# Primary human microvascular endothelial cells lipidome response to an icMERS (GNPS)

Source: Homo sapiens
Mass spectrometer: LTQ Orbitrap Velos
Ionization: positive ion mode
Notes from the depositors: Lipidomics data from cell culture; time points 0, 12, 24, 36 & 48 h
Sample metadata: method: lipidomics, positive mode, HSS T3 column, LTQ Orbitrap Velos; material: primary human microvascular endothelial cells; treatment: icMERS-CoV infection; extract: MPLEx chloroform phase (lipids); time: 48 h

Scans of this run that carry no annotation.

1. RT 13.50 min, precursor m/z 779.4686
**MAIN PEAKS** 762.489 761.463 679.337 770.726 719.659
**OTHER PEAKS** 744.537 735.495 680.240 716.365 576.975 763.727 477.471 736.418 749.113 691.621 534.779 605.373 495.311 594.465 677.513 277.209 705.672 649.421 721.602 405.178 663.673 647.633 159.022 353.323 363.313 565.280 722.281 703.549 670.612 658.423 693.516

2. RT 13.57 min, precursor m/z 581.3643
**MAIN PEAKS** 525.130 481.123 564.436 563.312 572.429 481.863 526.254
**OTHER PEAKS** 523.341 518.709 546.422 521.444 549.229 551.224 449.373 479.367 536.475 528.899 545.379 493.307 570.120 473.347 337.210 317.362 451.323 367.197 537.429 469.382 177.207 507.304 184.117 437.290 251.262 421.346 552.203 573.485 517.281

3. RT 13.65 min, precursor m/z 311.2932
**MAIN PEAKS** 293.253 151.150 275.307 109.114 165.141 123.133 255.190 137.125 191.205 95.125
**OTHER PEAKS** 179.215 233.205 127.111 205.209 125.142 265.286 149.163 251.302 177.172 249.263 193.181 219.223 169.187 269.164 139.160 83.116 195.172 153.172 237.216 209.243 167.155 235.286 253.148 183.172 197.177 141.149

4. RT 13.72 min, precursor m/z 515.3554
**MAIN PEAKS** 403.207 321.239
**OTHER PEAKS** 277.225 133.057 177.114 427.301 471.423 315.140 209.101 279.171 303.238 211.115 359.147 497.347

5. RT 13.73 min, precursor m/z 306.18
**MAIN PEAKS** 223.107 222.113 288.231 183.157 184.113
**OTHER PEAKS** 123.121 213.254 180.157 287.284 250.193 165.114 166.099 278.259 246.215 151.200 139.150 261.194 163.059

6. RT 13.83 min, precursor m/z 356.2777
**MAIN PEAKS** 227.113 339.229 338.336
**OTHER PEAKS** 268.202 300.189 320.326 311.291

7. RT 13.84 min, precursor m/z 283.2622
**MAIN PEAKS** 265.247 247.288
**OTHER PEAKS** 123.149 137.112 151.131 227.136 141.146 99.130 165.163 223.209 177.214 266.250 163.178 191.205 109.131 239.250 95.103 237.173 205.158 125.154 181.127 149.188 225.184 209.205 127.098 207.247 139.172 195.171 241.275

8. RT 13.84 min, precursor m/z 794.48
**MAIN PEAKS** 794.480 563.368 233.189 647.425 277.215 323.258 133.086
**OTHER PEAKS** 165.091 147.080 121.065 131.069 184.076 309.940 363.250 450.448 337.718 264.047 469.043 199.813

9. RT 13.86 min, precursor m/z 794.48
**MAIN PEAKS** 647.483 777.633 643.482 749.595
**OTHER PEAKS** 759.615 776.551 609.737 691.610 734.169 390.366 692.483 277.238 765.172 323.324 764.266 785.328 747.788 736.446 219.170 405.345 321.276 731.436 748.850 531.061 750.928 343.160 227.184 642.563 235.080 709.925 363.238 221.190 665.425 607.508 565.389 771.546

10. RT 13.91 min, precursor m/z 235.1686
**MAIN PEAKS** 235.169 165.091
**OTHER PEAKS** 151.075 179.106 217.158 147.080 161.096 137.059 95.085 135.080 175.111 193.122 207.174 123.044 97.101 149.096 177.127 133.064 189.164 189.127 109.101 113.059 123.116 151.148 217.121 149.059 123.080 163.111 217.196 137.132 137.096 147.116 191.143 121.064 139.075 133.101

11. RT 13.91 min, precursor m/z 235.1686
**MAIN PEAKS** 217.200 165.115 151.046 179.124 193.146 97.118
**OTHER PEAKS** 207.117 137.124 161.171 123.114 177.113 111.107 175.137 69.075 113.050 135.085 109.094 149.073 163.160 147.143 95.073 191.226

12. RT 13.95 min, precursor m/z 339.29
**MAIN PEAKS** 321.300 283.184
**OTHER PEAKS** 217.115 303.264 151.140 293.236 275.245 285.259

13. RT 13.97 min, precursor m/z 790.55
**MAIN PEAKS** 773.516 605.575 227.175
**OTHER PEAKS** 359.210

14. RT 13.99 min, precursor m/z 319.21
**MAIN PEAKS** 301.223 263.093 197.142 207.077
**OTHER PEAKS** 149.053 137.095 179.180 217.150 273.320 261.256 191.192 135.114 151.100 249.203 283.238 259.254 165.099 123.077 221.239 193.134 235.174 163.121 109.124 243.308 161.193 245.214 203.188

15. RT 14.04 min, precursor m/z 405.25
**MAIN PEAKS** 303.181 170.141 375.251
**OTHER PEAKS** 169.133 291.194 321.191

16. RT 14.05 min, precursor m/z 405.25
**MAIN PEAKS** 303.205 375.283 170.166
**OTHER PEAKS** 387.337 169.152

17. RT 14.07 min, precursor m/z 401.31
**MAIN PEAKS** 384.294 301.178 300.183
**OTHER PEAKS** 383.296 299.139 199.138 201.085 345.089 200.139

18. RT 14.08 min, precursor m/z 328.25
**MAIN PEAKS** 310.288 311.190
**OTHER PEAKS** 255.264 272.275 206.210 205.137 292.325 268.330 282.255

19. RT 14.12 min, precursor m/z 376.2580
**MAIN PEAKS** 358.316 293.224 291.199 274.238 359.227 292.217 302.233 275.244
**OTHER PEAKS** 318.268 357.350 259.257 341.268 260.296 317.250 331.243 319.331 332.400 294.204 316.289 320.290 276.298

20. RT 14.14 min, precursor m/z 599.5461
**MAIN PEAKS** 487.452 460.457
**OTHER PEAKS** 486.469 582.387 488.455 348.277 461.405 140.177

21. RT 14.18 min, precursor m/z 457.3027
**MAIN PEAKS** 399.192 439.309
**OTHER PEAKS** 440.270 401.228 397.297 383.263 313.139 421.375 411.267 394.450 355.238 309.333 412.354 247.224 341.069

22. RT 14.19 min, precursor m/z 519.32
**MAIN PEAKS** 519.318
**OTHER PEAKS** 102.091 483.341 419.230 136.052 456.319 184.169 123.116 453.330 227.200 302.195 100.075 383.254 218.130 460.249 379.314 140.143 128.107

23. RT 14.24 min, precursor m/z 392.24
**MAIN PEAKS** 392.244 308.186 307.184
**OTHER PEAKS** 306.181 374.243 364.250

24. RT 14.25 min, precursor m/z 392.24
**MAIN PEAKS** 307.211 308.164 306.269 374.272
**OTHER PEAKS** 392.240 309.149 363.253 290.263 364.257 224.088 289.201

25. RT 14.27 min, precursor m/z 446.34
**MAIN PEAKS** 317.185 316.183 133.086 165.091 429.310 166.094 134.089 121.064
**OTHER PEAKS** 279.222 315.179 210.120 278.218 122.068 209.117 167.096 211.122 277.215 135.090 234.193 233.189 235.196 228.131 177.112 178.116 272.156 323.248 273.159 229.134 147.080

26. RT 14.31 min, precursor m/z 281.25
**MAIN PEAKS** 263.249 245.241 223.242
**OTHER PEAKS** 207.137 225.203 123.139 205.221 235.240 165.160 151.167 197.166 221.201 239.212 264.234 155.199 206.194 179.198 167.127 211.168 183.222 169.207

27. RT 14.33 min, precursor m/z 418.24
**MAIN PEAKS** 372.276 400.326 401.320 334.294 316.277 317.300 355.318
**OTHER PEAKS** 373.348 318.215 383.330 292.177 382.473 358.118 362.351 260.176 337.277 315.351 232.242 344.302 109.148 99.115 390.415 360.405 403.402 306.229

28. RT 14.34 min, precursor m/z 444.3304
**MAIN PEAKS** 315.179 133.086 165.091 121.064 277.216 209.117
**OTHER PEAKS** 233.189 427.304 177.112 227.127 147.080 271.153 321.242

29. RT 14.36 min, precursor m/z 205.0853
**MAIN PEAKS** 149.092 135.101 187.122 177.027
**OTHER PEAKS** 109.121 95.076 123.042

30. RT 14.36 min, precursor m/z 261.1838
**MAIN PEAKS** 261.184
**OTHER PEAKS** 177.091 191.106 243.174 149.059 135.080 201.127 187.112 205.122 149.096 233.151 139.112 217.158 173.096 163.112 215.143 121.101 175.111 189.127 159.080 203.142 163.075 177.126 147.080 243.210 151.075
